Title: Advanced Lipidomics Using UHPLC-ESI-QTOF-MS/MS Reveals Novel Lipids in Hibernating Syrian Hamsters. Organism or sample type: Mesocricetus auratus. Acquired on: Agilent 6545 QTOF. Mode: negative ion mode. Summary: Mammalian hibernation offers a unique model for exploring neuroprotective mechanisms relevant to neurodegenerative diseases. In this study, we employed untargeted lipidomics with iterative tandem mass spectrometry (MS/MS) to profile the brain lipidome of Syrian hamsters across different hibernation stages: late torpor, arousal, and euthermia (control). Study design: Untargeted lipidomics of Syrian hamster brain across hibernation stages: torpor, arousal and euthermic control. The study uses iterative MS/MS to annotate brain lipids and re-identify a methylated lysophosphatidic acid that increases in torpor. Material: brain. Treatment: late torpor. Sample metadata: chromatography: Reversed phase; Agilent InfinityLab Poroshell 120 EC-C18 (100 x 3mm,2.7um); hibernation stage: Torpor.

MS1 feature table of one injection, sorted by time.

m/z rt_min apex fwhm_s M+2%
665.247 14.51 7.4e2 117 -
451.328 14.52 9.1e2 134 -
848.806 14.52 8.5e2 7 -
1006.980 14.52 7.2e2 69 -
442.036 14.52 7.0e2 176 -
836.805 14.54 8.3e2 10 -
389.029 14.54 7.8e2 244 -
309.172 14.55 2.1e3 345 -
397.225 14.56 7.6e2 210 -
110.974 14.56 7.0e2 9 -
693.277 14.57 8.8e2 202 -
145.049 14.57 7.5e2 23 -
854.990 14.59 7.3e2 29 -
563.027 14.59 6.6e2 29 -
699.477 14.59 1.1e3 117 -
181.009 14.60 7.2e2 23 -
801.013 14.60 6.7e2 27 -
962.905 14.61 6.8e2 10 -
198.974 14.61 6.8e2 2 -
446.969 14.62 7.4e2 5 -
446.961 14.63 9.0e2 24 -
652.971 14.63 6.6e2 100 -
297.242 14.64 2.3e3 368 -
773.004 14.64 1.2e3 270 -
731.008 14.64 8.2e2 57 -
934.880 14.64 9.1e2 8 -
327.253 14.65 6.5e2 4 -
978.906 14.67 9.2e2 9 -
566.998 14.68 7.0e2 4 -
566.027 14.69 6.8e2 64 -
843.003 14.69 6.6e2 20 -
137.024 14.71 7.1e2 21 -
495.440 14.73 8.4e2 73 -
185.117 14.74 6.8e2 20 -
815.987 14.74 7.4e2 77 -
870.968 14.74 7.3e2 32 -
324.963 14.75 6.6e2 20 -
567.002 14.75 6.6e2 3 -
446.978 14.76 8.0e2 9 -
127.075 14.77 8.1e2 13 -
207.011 14.77 7.1e2 8 -
110.974 14.77 6.6e2 27 -
269.211 14.78 1.8e3 359 -
306.217 14.78 1.2e3 55 -
842.964 14.79 8.0e2 50 -
850.822 14.79 7.5e2 8 -
591.020 14.79 6.7e2 6 -
446.966 14.80 8.8e2 13 -
571.192 14.80 6.6e2 107 -
495.040 14.81 1.1e3 82 -
340.329 14.81 8.7e2 138 -
790.953 14.81 6.4e2 4 -
776.962 14.84 1.0e3 306 -
591.024 14.85 8.3e2 14 -
786.990 14.85 7.2e2 44 -
313.237 14.86 7.0e2 96 -
120.923 14.87 7.8e2 20 -
173.080 14.87 7.1e2 5 -
282.953 14.88 7.7e2 23 -
483.307 14.89 6.9e2 22 -
570.972 14.89 9.3e2 324 -
298.245 14.89 6.8e2 16 -
113.060 14.89 6.6e2 5 -
265.007 14.90 2.4e3 323 -
446.961 14.90 7.6e2 4 -
381.231 14.91 8.4e2 42 -
305.056 14.91 7.7e2 3 -
872.946 14.91 6.6e2 14 -
139.005 14.91 6.5e2 35 -
552.030 14.92 9.3e2 187 -
976.926 14.92 7.6e2 6 -
567.002 14.93 7.5e2 20 -
778.593 14.94 1.0e3 77 -
663.001 14.94 8.5e2 160 -
199.005 14.94 8.2e2 52 -
828.980 14.94 7.6e2 87 -
241.216 14.97 3.0e3 418 -
948.895 14.97 1.1e3 9 59
992.922 14.97 9.2e2 10 -
327.182 14.99 1.4e3 227 -
483.021 14.99 3.1e3 342 -
858.948 14.99 7.7e2 46 -
265.146 15.00 3.5e3 343 -
446.961 15.00 8.8e2 6 -
446.977 15.00 6.5e2 7 -
940.954 15.02 1.0e3 5 -
353.202 15.03 1.1e3 36 -
470.031 15.04 2.3e3 343 -
232.169 15.04 1.2e3 107 -
591.016 15.07 7.1e2 3 -
157.086 15.07 6.8e2 49 -
359.186 15.09 9.3e2 142 -
652.966 15.09 6.5e2 14 -
288.994 15.09 8.1e2 151 -
407.186 15.10 1.9e3 344 -
185.117 15.10 7.1e2 13 -
321.210 15.12 6.6e2 4 -
353.205 15.14 1.0e3 6 -
225.993 15.14 7.1e2 70 -
788.970 15.14 7.0e2 50 -
